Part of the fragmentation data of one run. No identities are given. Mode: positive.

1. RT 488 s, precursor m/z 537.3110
> 165.0909 1
> 534.2867 1
> 534.3839 15
> 535.3963 26
> 537.3113 100

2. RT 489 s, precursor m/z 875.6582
> 447.3214 11
> 449.3241 100
> 450.3272 30
> 451.3380 13
> 452.3453 3

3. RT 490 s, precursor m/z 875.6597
> 447.3242 8
> 449.3235 100
> 450.3285 26
> 451.3379 15
> 455.3490 5
> 873.5829 4

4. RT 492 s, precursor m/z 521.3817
> 181.1208 1
> 209.1154 3
> 231.1994 1
> 265.1374 3
> 450.3206 1
> 504.4068 1
> 518.3196 1
> 518.3839 3
> 518.4326 1
> 519.2897 1
> 519.3633 14
> 519.4698 2
> 519.7031 1
> 521.3805 100

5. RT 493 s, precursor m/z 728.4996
> 117.0853 1
> 186.1213 1
> 315.1801 1
> 337.1024 1
> 414.3133 2
> 505.3373 2
> 570.5147 2
> 725.4183 2
> 725.4624 2
> 725.5503 3
> 726.0342 4
> 726.3891 1
> 726.5163 5
> 728.4985 100

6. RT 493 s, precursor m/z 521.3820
> 99.0457 2
> 147.1208 2
> 155.1088 2
> 194.1229 2
> 203.1465 2
> 207.1362 2
> 209.1087 2
> 313.2680 2
> 479.3523 2
> 503.3943 2
> 518.3726 3
> 519.3674 40
> 519.4473 6
> 521.3800 100

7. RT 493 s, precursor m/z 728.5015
> 117.0922 1
> 175.1336 1
> 233.1777 2
> 273.1867 2
> 291.2185 2
> 337.1104 2
> 401.2277 2
> 570.5128 2
> 724.9688 2
> 725.4111 4
> 725.5381 5
> 726.0164 6
> 726.5269 6
> 728.4990 100

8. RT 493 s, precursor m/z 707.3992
> 117.0906 4
> 291.2250 4
> 323.2341 4
> 365.1327 8
> 505.2795 3
> 651.3441 7
> 703.4758 5
> 703.5076 5
> 704.4682 9
> 704.5110 7
> 704.5588 7
> 705.3765 5
> 705.4920 22
> 707.3992 100

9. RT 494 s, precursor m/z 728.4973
> 117.0915 3
> 186.1227 2
> 302.2083 4
> 365.1377 3
> 401.2386 2
> 679.4611 2
> 686.4429 2
> 725.4224 4
> 725.5074 6
> 725.5392 6
> 725.9718 3
> 726.4172 2
> 726.5258 9
> 728.5010 100

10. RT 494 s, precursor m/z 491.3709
> 93.8636 7
> 121.1051 5
> 157.1281 4
> 165.0908 4
> 186.1021 5
> 235.1308 32
> 236.1372 7
> 277.2402 5
> 423.4476 4
> 429.3167 6
> 489.2914 12
> 489.3366 40
> 489.3913 20
> 491.3702 100

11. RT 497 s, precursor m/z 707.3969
> 337.1056 2
> 505.2663 2
> 506.2744 2
> 521.2059 2
> 577.2629 2
> 595.2635 2
> 633.3323 2
> 651.3239 7
> 652.3360 4
> 653.3659 2
> 704.4883 6
> 705.3783 2
> 705.4675 10
> 707.3959 100

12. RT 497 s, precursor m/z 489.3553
> 209.1134 1
> 233.1147 30
> 234.1178 4
> 235.1219 1
> 251.1239 1
> 252.1248 1
> 487.3398 2
> 487.3772 4
> 489.3542 100

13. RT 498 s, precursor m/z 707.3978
> 179.0351 4
> 337.1036 31
> 338.1090 7
> 505.2780 5
> 644.4329 4
> 651.3404 11
> 652.3409 5
> 653.3439 13
> 654.3547 6
> 703.4603 6
> 704.4904 9
> 705.4849 18
> 705.5922 6
> 707.3954 100

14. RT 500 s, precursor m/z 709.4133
> 337.1035 4
> 449.2155 3
> 577.2673 2
> 579.2818 3
> 651.3318 3
> 652.3405 2
> 653.3458 5
> 705.4769 3
> 706.4935 4
> 707.4007 52
> 707.4694 22
> 709.4128 100

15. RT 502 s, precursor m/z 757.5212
> 175.1340 3
> 244.1705 1
> 365.1400 5
> 457.3211 1
> 503.3152 1
> 505.2585 1
> 563.3787 2
> 621.4232 1
> 747.0322 1
> 753.5527 2
> 754.5374 4
> 755.0441 5
> 755.5580 17
> 757.5202 100

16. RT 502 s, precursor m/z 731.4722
> 227.1342 3
> 249.1113 16
> 337.1101 7
> 475.2349 6
> 544.3708 3
> 570.4810 4
> 727.4718 5
> 727.5401 3
> 728.4994 7
> 728.5432 6
> 729.0032 6
> 729.4581 13
> 729.5313 12
> 731.4727 100

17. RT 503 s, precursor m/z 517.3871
> 233.1138 6
> 261.1454 52
> 262.1494 12
> 263.1499 2
> 515.3709 22
> 517.3850 100

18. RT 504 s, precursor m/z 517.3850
> 221.1480 1
> 233.1140 9
> 234.1180 2
> 261.1455 36
> 262.1482 7
> 514.3896 1
> 515.3656 22
> 517.3859 100

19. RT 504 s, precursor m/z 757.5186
> 81.0322 1
> 117.0907 1
> 175.1343 1
> 215.1442 1
> 249.1098 1
> 278.2510 1
> 302.2084 1
> 365.1398 2
> 505.3324 1
> 753.5647 2
> 754.5098 15
> 755.0435 4
> 755.5290 12
> 757.5184 100

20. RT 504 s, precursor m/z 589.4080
> 133.0989 2
> 145.0792 2
> 235.1366 2
> 307.1855 4
> 331.1493 2
> 333.1658 7
> 335.2171 2
> 411.3621 2
> 569.4624 2
> 586.3926 2
> 586.4554 2
> 587.3942 16
> 587.5531 3
> 589.4071 100

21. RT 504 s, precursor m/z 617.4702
> 187.1465 2
> 289.1762 2
> 317.1752 2
> 319.2255 16
> 320.2275 5
> 321.2371 3
> 333.1425 3
> 335.1718 3
> 335.2149 3
> 336.1936 3
> 599.4541 2
> 614.4557 6
> 615.4509 31
> 617.4728 100

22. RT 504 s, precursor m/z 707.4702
> 165.0888 1
> 365.1325 2
> 366.1371 1
> 423.2010 5
> 519.3657 2
> 520.3764 1
> 533.3873 1
> 639.4610 2
> 703.4755 2
> 704.4756 4
> 705.3417 1
> 705.4902 13
> 705.5968 1
> 707.4707 100

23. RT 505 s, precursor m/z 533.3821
> 147.0386 5
> 179.1117 1
> 205.0791 2
> 265.2750 1
> 275.1314 1
> 311.2485 1
> 313.2740 2
> 463.3315 1
> 467.3547 1
> 473.3311 2
> 495.2971 1
> 530.3994 3
> 531.3684 30
> 533.3799 100

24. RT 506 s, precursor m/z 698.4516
> 87.0441 7
> 229.1455 3
> 233.1565 2
> 401.2197 3
> 675.4437 2
> 675.9427 2
> 694.4973 2
> 695.4765 6
> 695.5424 12
> 695.9674 6
> 696.3933 2
> 696.4757 10
> 696.5452 11
> 698.4531 100

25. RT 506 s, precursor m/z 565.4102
> 81.0698 4
> 173.0600 3
> 191.1414 4
> 209.1207 4
> 226.9543 3
> 233.1168 3
> 307.1845 7
> 308.1896 3
> 562.4158 26
> 562.4987 5
> 563.3319 3
> 563.4237 37
> 563.4993 3
> 565.4101 100

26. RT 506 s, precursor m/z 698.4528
> 87.0450 6
> 200.1212 5
> 226.9527 2
> 229.1469 4
> 540.4614 6
> 658.4855 2
> 675.4427 6
> 675.9531 3
> 676.4723 3
> 695.5344 19
> 695.9702 10
> 696.4816 9
> 696.5551 7
> 698.4501 100

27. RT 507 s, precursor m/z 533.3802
> 226.9476 1
> 243.1586 1
> 249.1066 1
> 411.3657 1
> 515.3967 1
> 530.3267 1
> 530.3904 1
> 530.4314 1
> 531.3016 1
> 531.3668 5
> 533.3828 100

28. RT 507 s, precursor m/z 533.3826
> 249.1077 1
> 530.4170 1
> 531.3707 3
> 533.3821 100

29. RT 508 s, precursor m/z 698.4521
> 87.0441 14
> 200.1259 4
> 203.1256 3
> 313.2789 3
> 540.4658 6
> 541.4574 3
> 675.4548 4
> 675.9565 5
> 694.8406 3
> 695.5411 19
> 695.9728 11
> 696.4813 15
> 696.5430 20
> 698.4537 100

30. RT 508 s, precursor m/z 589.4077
> 149.0986 1
> 158.9640 1
> 227.1358 1
> 249.1065 2
> 289.1291 1
> 295.2273 1
> 307.1865 1
> 333.1649 1
> 342.3254 1
> 586.4300 2
> 586.4800 3
> 587.4308 7
> 587.5464 1
> 589.4080 100

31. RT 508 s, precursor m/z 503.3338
> 83.0865 6
> 93.0693 4
> 223.1205 4
> 254.2551 4
> 283.2555 5
> 294.7195 4
> 300.2608 6
> 303.2395 5
> 348.2579 5
> 463.3047 4
> 500.4031 7
> 501.3523 18
> 501.3866 15
> 503.3370 100

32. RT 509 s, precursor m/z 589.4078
> 249.1072 2
> 285.9873 1
> 307.1888 2
> 331.1484 2
> 333.1693 9
> 333.2081 1
> 334.1760 1
> 377.3108 1
> 549.3518 1
> 586.4056 2
> 586.4700 3
> 587.4077 6
> 587.5498 2
> 589.4079 100

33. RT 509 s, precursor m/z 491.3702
> 95.0888 1
> 112.0852 1
> 207.1047 1
> 209.1189 2
> 388.2209 1
> 391.3290 1
> 439.3399 1
> 451.3560 4
> 452.3685 1
> 469.3620 2
> 488.3763 2
> 489.3527 9
> 489.4317 2
> 491.3704 100

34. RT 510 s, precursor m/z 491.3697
> 109.1005 2
> 129.1096 2
> 163.1086 2
> 167.1268 2
> 207.0974 2
> 209.1184 3
> 226.9441 1
> 392.3137 2
> 451.3563 11
> 452.3563 4
> 469.3687 7
> 488.4413 2
> 489.3543 15
> 491.3683 100

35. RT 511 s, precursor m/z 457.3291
> 178.0884 3
> 201.0866 26
> 202.0913 3
> 294.1981 3
> 368.4484 4
> 369.2946 3
> 393.3518 3
> 436.3779 13
> 437.3777 7
> 438.3840 5
> 454.3833 17
> 454.4391 5
> 455.3683 10
> 457.3290 100

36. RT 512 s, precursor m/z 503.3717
> 116.8634 4
> 233.1131 34
> 234.1223 4
> 235.1333 5
> 319.1426 7
> 375.2872 24
> 431.2710 5
> 457.2907 4
> 461.3395 8
> 487.3287 8
> 501.2916 8
> 501.3576 63
> 501.4200 7
> 503.3726 100

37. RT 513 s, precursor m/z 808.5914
> 319.1657 2
> 451.2594 2
> 491.3683 5
> 492.3693 4
> 498.2964 2
> 736.5340 5
> 737.5211 3
> 737.5653 4
> 804.5726 3
> 805.4685 4
> 805.5438 13
> 805.6039 6
> 806.5816 24
> 808.5914 100

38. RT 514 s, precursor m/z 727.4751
> 87.0448 10
> 203.1277 3
> 401.2246 3
> 675.4526 3
> 704.4642 3
> 704.9830 3
> 723.4937 3
> 723.5348 2
> 724.5108 7
> 724.5825 2
> 724.9907 10
> 725.4917 14
> 725.5544 20
> 727.4754 100

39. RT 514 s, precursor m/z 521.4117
> 319.2261 6
> 320.2293 3
> 321.2347 4
> 518.3440 4
> 518.3867 8
> 519.2697 4
> 519.4023 100

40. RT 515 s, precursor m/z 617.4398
> 317.2059 2
> 319.2181 2
> 333.1653 5
> 334.1782 2
> 335.2233 3
> 337.2328 2
> 345.2320 2
> 361.2027 2
> 411.3568 2
> 477.3547 4
> 614.4144 3
> 614.4584 5
> 615.4254 21
> 617.4419 100

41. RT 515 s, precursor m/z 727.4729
> 87.0443 6
> 200.1195 2
> 229.1463 2
> 401.2290 3
> 685.4443 2
> 704.4662 4
> 704.9747 4
> 723.4882 3
> 724.5204 4
> 724.9936 9
> 725.1429 2
> 725.5035 16
> 725.5531 19
> 727.4758 100

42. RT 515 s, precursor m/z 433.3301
> 97.1010 3
> 149.0575 23
> 150.0605 4
> 226.9498 3
> 282.2179 3
> 318.2249 3
> 397.3559 3
> 413.3646 4
> 414.3826 6
> 430.3773 8
> 431.3145 8
> 431.3471 8
> 431.3844 6
> 433.3291 100

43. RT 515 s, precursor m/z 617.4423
> 257.1499 3
> 285.1834 2
> 333.1684 14
> 334.1679 4
> 335.1940 3
> 335.2189 3
> 339.2467 3
> 361.1922 3
> 411.3634 4
> 477.3602 3
> 614.4620 7
> 614.7338 2
> 615.4301 26
> 617.4395 100

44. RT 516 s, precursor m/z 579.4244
> 123.1124 4
> 133.1027 2
> 163.1119 2
> 211.0956 6
> 235.1288 2
> 249.1463 3
> 307.1887 4
> 369.3415 5
> 543.3770 3
> 559.4700 4
> 576.4246 13
> 577.4113 64
> 577.4949 7
> 579.4274 100

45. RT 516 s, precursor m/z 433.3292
> 83.0878 2
> 90.9783 2
> 149.0564 17
> 167.0698 2
> 317.2889 2
> 395.3712 2
> 413.3726 2
> 430.3784 2
> 431.2237 2
> 431.2802 4
> 431.3075 6
> 431.3598 4
> 431.4315 2
> 433.3303 100

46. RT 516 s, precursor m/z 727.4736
> 87.0439 12
> 101.0702 2
> 258.1572 2
> 401.2292 5
> 429.2614 3
> 704.4661 9
> 704.9736 3
> 723.5436 4
> 724.4919 3
> 724.5513 2
> 724.9969 13
> 725.5042 17
> 725.5550 17
> 727.4750 100

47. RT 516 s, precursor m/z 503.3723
> 97.1077 1
> 125.1413 1
> 129.8249 1
> 219.0991 20
> 220.0999 2
> 221.1082 1
> 280.2785 1
> 281.2433 1
> 337.0779 1
> 465.3237 1
> 500.3878 1
> 500.4375 2
> 501.3569 7
> 503.3714 100

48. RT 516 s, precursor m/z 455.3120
> 81.0743 5
> 158.0946 4
> 163.0001 4
> 171.0351 10
> 175.1055 4
> 219.0179 5
> 329.2439 100
> 330.2498 24
> 421.4462 8
> 439.4097 7
> 452.5140 6
> 453.3597 12
> 453.4268 9
> 455.3169 8

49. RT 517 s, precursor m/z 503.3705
> 123.1179 1
> 219.0981 11
> 220.0987 2
> 237.1078 1
> 300.2555 1
> 433.3154 1
> 441.3356 1
> 461.3386 5
> 462.3364 1
> 463.3619 1
> 483.4070 1
> 484.4072 1
> 501.3593 8
> 503.3707 100

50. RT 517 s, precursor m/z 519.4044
> 233.1114 6
> 235.1321 2
> 261.1451 1
> 262.1481 2
> 263.1601 2
> 319.2253 19
> 320.2245 3
> 321.2390 2
> 379.3173 1
> 433.3213 1
> 516.3378 1
> 516.4134 5
> 517.3849 29
> 519.4015 100

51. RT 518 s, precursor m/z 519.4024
> 123.1157 1
> 165.0540 1
> 233.1192 5
> 235.1296 2
> 261.1449 5
> 263.1648 5
> 264.1626 2
> 319.2242 11
> 320.2260 4
> 321.2411 2
> 516.3732 4
> 516.4263 2
> 517.3840 35
> 519.4017 100

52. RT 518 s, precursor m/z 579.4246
> 211.0965 3
> 576.3961 5
> 576.4301 5
> 577.4084 56
> 577.4968 3
> 579.4238 100

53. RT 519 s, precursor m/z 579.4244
> 559.4135 2
> 576.4071 7
> 577.4114 47
> 579.4241 100

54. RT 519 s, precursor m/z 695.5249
> 135.1073 3
> 211.0902 3
> 251.1297 3
> 267.2056 3
> 323.2579 3
> 383.3295 4
> 395.2601 4
> 505.3953 5
> 691.4700 5
> 691.5165 5
> 692.4808 11
> 693.4059 5
> 693.4989 72
> 695.5323 100

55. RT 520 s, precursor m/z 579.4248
> 189.0975 2
> 296.2388 2
> 308.1949 2
> 319.1863 3
> 559.4728 3
> 576.4312 12
> 577.3514 5
> 577.4084 72
> 579.4225 100

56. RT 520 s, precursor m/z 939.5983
> 219.1729 11
> 441.3052 4
> 471.3467 3
> 481.3638 3
> 501.3606 4
> 503.3722 4
> 519.3998 7
> 521.3771 5
> 935.5253 16
> 935.6710 7
> 936.5538 9
> 936.6237 10
> 937.5825 29
> 939.5972 100

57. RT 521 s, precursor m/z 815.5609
> 117.0899 5
> 186.1206 3
> 337.1013 3
> 365.1381 7
> 441.2967 7
> 471.3448 3
> 505.3957 3
> 811.4698 2
> 811.5873 3
> 812.5684 7
> 813.0844 6
> 813.5229 11
> 813.5873 14
> 815.5587 100

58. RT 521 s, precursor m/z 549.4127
> 101.0701 5
> 123.0411 39
> 239.2318 3
> 295.2310 5
> 447.2997 3
> 530.3870 4
> 546.3798 6
> 546.4238 6
> 547.2971 4
> 547.3992 100
> 549.4117 73

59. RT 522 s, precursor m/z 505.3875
> 96.0903 1
> 135.1165 1
> 165.1300 1
> 171.1203 1
> 213.1682 1
> 221.1205 1
> 453.4716 1
> 464.8735 1
> 502.3636 2
> 502.3976 1
> 503.2829 6
> 503.3282 3
> 503.3734 10
> 505.3859 100

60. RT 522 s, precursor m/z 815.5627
> 81.0312 2
> 175.1375 2
> 355.0332 2
> 365.1334 2
> 389.2541 2
> 447.2977 2
> 505.3891 2
> 795.5440 2
> 811.5344 2
> 811.5956 3
> 812.5576 2
> 813.0844 5
> 813.5884 15
> 815.5623 100

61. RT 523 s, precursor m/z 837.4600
> 415.3123 6
> 417.3305 4
> 441.2957 4
> 635.3397 4
> 651.2673 5
> 669.2692 4
> 725.3307 5
> 781.4006 7
> 833.5760 7
> 834.5302 4
> 834.5754 6
> 835.4781 29
> 835.5791 9
> 837.4601 100

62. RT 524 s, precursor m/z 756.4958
> 87.0458 4
> 200.1234 2
> 337.1039 16
> 338.1088 3
> 365.1355 2
> 441.3076 1
> 598.5389 3
> 733.4894 4
> 733.9896 3
> 752.5529 2
> 753.5367 8
> 754.0147 11
> 754.5247 13
> 756.4963 100

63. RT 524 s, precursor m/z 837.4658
> 417.3333 9
> 441.2951 4
> 651.2625 5
> 725.3491 4
> 781.4065 6
> 782.4027 5
> 833.4615 5
> 833.5624 12
> 833.5922 14
> 834.4825 8
> 834.5616 12
> 835.4794 39
> 835.5836 12
> 837.4630 100

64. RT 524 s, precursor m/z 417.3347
> 85.0988 6
> 123.1195 4
> 149.0233 27
> 179.1453 4
> 219.0014 4
> 275.1577 5
> 289.2900 4
> 350.3517 5
> 389.1874 4
> 399.3953 4
> 414.2813 4
> 414.4124 4
> 415.3181 99
> 417.3336 100

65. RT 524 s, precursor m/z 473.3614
> 191.1577 4
> 201.0879 7
> 205.0516 3
> 217.1242 17
> 303.2346 6
> 366.3039 4
> 429.3743 3
> 435.4436 5
> 452.4492 3
> 453.3460 4
> 470.2938 5
> 471.2452 8
> 471.3418 69
> 473.3582 100

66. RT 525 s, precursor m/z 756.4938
> 87.0434 9
> 227.1283 3
> 337.1019 25
> 338.1064 5
> 347.1791 2
> 476.2787 3
> 501.2821 3
> 733.4797 3
> 733.9908 6
> 752.5436 4
> 753.5347 12
> 754.0191 10
> 754.5292 14
> 756.4950 100

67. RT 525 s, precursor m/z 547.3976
> 81.0705 1
> 99.0843 1
> 261.1452 3
> 265.1432 2
> 467.7720 1
> 479.3667 1
> 485.3807 1
> 504.3417 1
> 544.4013 3
> 544.4651 1
> 545.2682 1
> 545.4146 12
> 545.8829 1
> 547.3976 100

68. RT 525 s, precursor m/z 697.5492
> 262.2551 8
> 321.2397 4
> 323.2530 14
> 397.2753 7
> 399.2953 3
> 414.3062 4
> 417.2253 7
> 518.4960 3
> 680.5509 5
> 693.5239 4
> 694.5313 14
> 695.5365 75
> 695.9769 3
> 697.5483 100

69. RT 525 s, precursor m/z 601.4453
> 170.0827 8
> 315.1557 4
> 317.1731 74
> 318.1774 22
> 319.1786 11
> 324.2121 6
> 345.1995 4
> 397.3769 4
> 598.4089 5
> 598.4639 11
> 598.5461 6
> 599.3453 5
> 599.4279 59
> 601.4442 100

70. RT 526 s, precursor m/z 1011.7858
> 233.1158 32
> 234.1180 5
> 235.1301 3
> 517.3876 100
> 518.3895 36
> 519.4014 27
> 520.4032 4

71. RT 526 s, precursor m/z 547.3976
> 117.0907 1
> 249.1073 2
> 261.1153 1
> 261.1495 2
> 265.1402 5
> 292.1646 1
> 409.2681 1
> 479.3657 1
> 544.3286 1
> 544.4220 2
> 545.3063 1
> 545.3820 10
> 545.4204 6
> 547.3987 100

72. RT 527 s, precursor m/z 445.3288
> 163.0694 1
> 164.1001 1
> 168.0861 1
> 224.1470 1
> 259.1414 1
> 326.2036 1
> 391.6971 1
> 399.2404 2
> 400.3331 1
> 428.3604 1
> 442.2930 2
> 443.3445 5
> 443.3892 1
> 445.3282 100

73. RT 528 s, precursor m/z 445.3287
> 93.0685 1
> 187.1103 1
> 215.1820 1
> 240.8017 1
> 289.8789 1
> 359.2539 1
> 369.3175 1
> 399.2344 4
> 403.3442 1
> 406.4131 1
> 433.7620 1
> 443.1885 1
> 443.3322 9
> 445.3298 100

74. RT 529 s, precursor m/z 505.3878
> 80.9479 1
> 101.0728 1
> 244.1954 1
> 467.3650 1
> 502.3958 1
> 502.4467 1
> 503.2883 2
> 503.3747 3
> 503.4009 3
> 503.4935 1
> 505.3859 100

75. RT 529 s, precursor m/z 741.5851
> 397.2823 1
> 441.3150 1
> 477.3401 1
> 485.2848 3
> 488.2805 1
> 721.5428 1
> 737.5466 3
> 738.5578 18
> 738.6315 1
> 739.4191 3
> 739.4719 5
> 739.5656 44
> 741.5849 100

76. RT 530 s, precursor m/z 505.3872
> 101.0731 1
> 463.3489 1
> 502.4017 1
> 503.2803 3
> 503.3758 5
> 503.4555 1
> 505.3874 100

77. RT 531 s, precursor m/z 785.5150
> 150.1278 3
> 365.1350 4
> 501.2871 4
> 503.2908 4
> 762.5109 8
> 763.0027 5
> 781.5148 3
> 781.5724 5
> 782.4980 5
> 782.5673 8
> 783.0352 11
> 783.5372 23
> 783.5865 37
> 785.5182 100

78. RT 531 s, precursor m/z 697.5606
> 101.0704 3
> 417.2217 6
> 553.4075 2
> 693.5042 4
> 694.4926 14
> 695.5423 52
> 697.5574 100

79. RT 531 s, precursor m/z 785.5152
> 87.0441 7
> 365.1368 2
> 501.2842 2
> 762.5083 4
> 763.0174 6
> 763.4917 2
> 781.5153 3
> 781.5850 6
> 782.5162 5
> 782.5746 5
> 783.0367 10
> 783.5449 22
> 783.5908 28
> 785.5152 100

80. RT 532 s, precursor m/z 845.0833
> 117.0899 2
> 233.1721 2
> 587.3454 2
> 686.5994 3
> 823.5748 3
> 841.2361 5
> 841.5711 13
> 841.6058 12
> 841.9164 3
> 842.1036 6
> 842.2493 6
> 842.6053 11
> 843.5732 16
> 845.0854 100

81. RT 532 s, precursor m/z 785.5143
> 87.0439 3
> 501.2772 2
> 719.5192 5
> 720.5225 2
> 733.4970 2
> 762.5110 6
> 763.0154 6
> 764.0251 3
> 781.5724 5
> 782.5775 3
> 783.0378 10
> 783.5406 14
> 783.5959 16
> 785.5143 100

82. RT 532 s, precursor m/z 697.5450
> 101.0703 2
> 323.2500 4
> 324.2571 2
> 397.2803 1
> 401.2643 1
> 415.2108 1
> 417.2189 3
> 545.4191 2
> 553.4047 1
> 626.4196 2
> 659.4698 1
> 694.4979 4
> 695.5416 27
> 697.5474 100

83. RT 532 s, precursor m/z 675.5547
> 135.1162 4
> 149.1321 5
> 247.1699 4
> 265.2532 4
> 283.2635 20
> 284.2677 3
> 339.2658 7
> 357.2788 100
> 358.2816 28
> 359.2841 4
> 375.2917 8
> 417.2279 7
> 672.5028 8
> 673.4746 22

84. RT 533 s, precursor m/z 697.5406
> 101.0714 1
> 323.2554 2
> 324.2578 1
> 359.2934 1
> 397.2742 2
> 414.3070 2
> 417.2210 3
> 553.4081 1
> 626.4218 1
> 694.4846 3
> 694.5306 1
> 695.5436 22
> 697.5469 100

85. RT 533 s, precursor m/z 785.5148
> 87.0434 5
> 419.2610 3
> 501.2849 3
> 719.5203 12
> 720.5185 4
> 762.5089 7
> 763.0087 4
> 781.5618 6
> 782.5400 4
> 782.5822 7
> 783.0345 7
> 783.5435 18
> 783.5876 17
> 785.5146 100

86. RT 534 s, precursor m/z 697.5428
> 101.0704 3
> 201.1638 1
> 323.2533 2
> 357.2815 1
> 399.3123 2
> 401.2670 2
> 414.3012 6
> 415.2105 3
> 415.2999 2
> 417.2259 7
> 694.4866 1
> 694.5427 2
> 695.5416 32
> 697.5500 100

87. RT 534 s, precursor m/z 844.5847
> 175.1323 1
> 360.2539 1
> 371.2448 1
> 447.2961 1
> 505.3326 1
> 585.3454 1
> 841.2479 1
> 841.5881 6
> 841.6335 6
> 841.9162 2
> 842.1040 4
> 842.2576 2
> 842.6075 8
> 844.5832 100

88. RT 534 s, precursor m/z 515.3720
> 133.0991 6
> 189.1620 10
> 191.1809 6
> 203.1833 12
> 229.0816 8
> 231.1005 29
> 232.1047 8
> 235.1306 26
> 481.4165 7
> 482.4174 4
> 512.4182 7
> 513.3911 21
> 513.4414 70
> 515.3726 100

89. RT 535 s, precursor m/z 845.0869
> 117.0909 2
> 175.1366 2
> 337.1059 1
> 389.2562 1
> 505.3409 1
> 531.3604 1
> 841.5906 5
> 841.9137 1
> 842.1065 6
> 842.6108 8
> 843.1151 3
> 843.4581 1
> 843.5867 13
> 845.0862 100

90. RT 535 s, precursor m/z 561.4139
> 123.1125 1
> 186.1225 1
> 275.1259 1
> 282.2771 2
> 301.1859 1
> 310.3105 1
> 327.3405 1
> 546.4568 1
> 547.4762 1
> 558.4228 4
> 559.2607 1
> 559.3915 9
> 559.5032 2
> 561.4142 100

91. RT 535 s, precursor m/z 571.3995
> 159.0799 8
> 261.1494 24
> 289.1351 7
> 291.1555 20
> 315.1512 8
> 319.1891 19
> 344.2308 11
> 415.3206 32
> 553.4718 7
> 568.5594 8
> 568.9294 8
> 569.3725 16
> 569.4326 27
> 571.3932 100

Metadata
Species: Homo sapiens
Mass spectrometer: maXis
Study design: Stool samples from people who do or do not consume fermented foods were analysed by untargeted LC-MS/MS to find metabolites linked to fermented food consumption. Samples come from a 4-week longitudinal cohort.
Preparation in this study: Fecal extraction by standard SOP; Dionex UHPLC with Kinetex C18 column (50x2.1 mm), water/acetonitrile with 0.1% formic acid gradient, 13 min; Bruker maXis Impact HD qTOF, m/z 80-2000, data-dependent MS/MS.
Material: feces
Study: Danone fermentation study
Tags: fecal, fermentation, fermented foods
Repository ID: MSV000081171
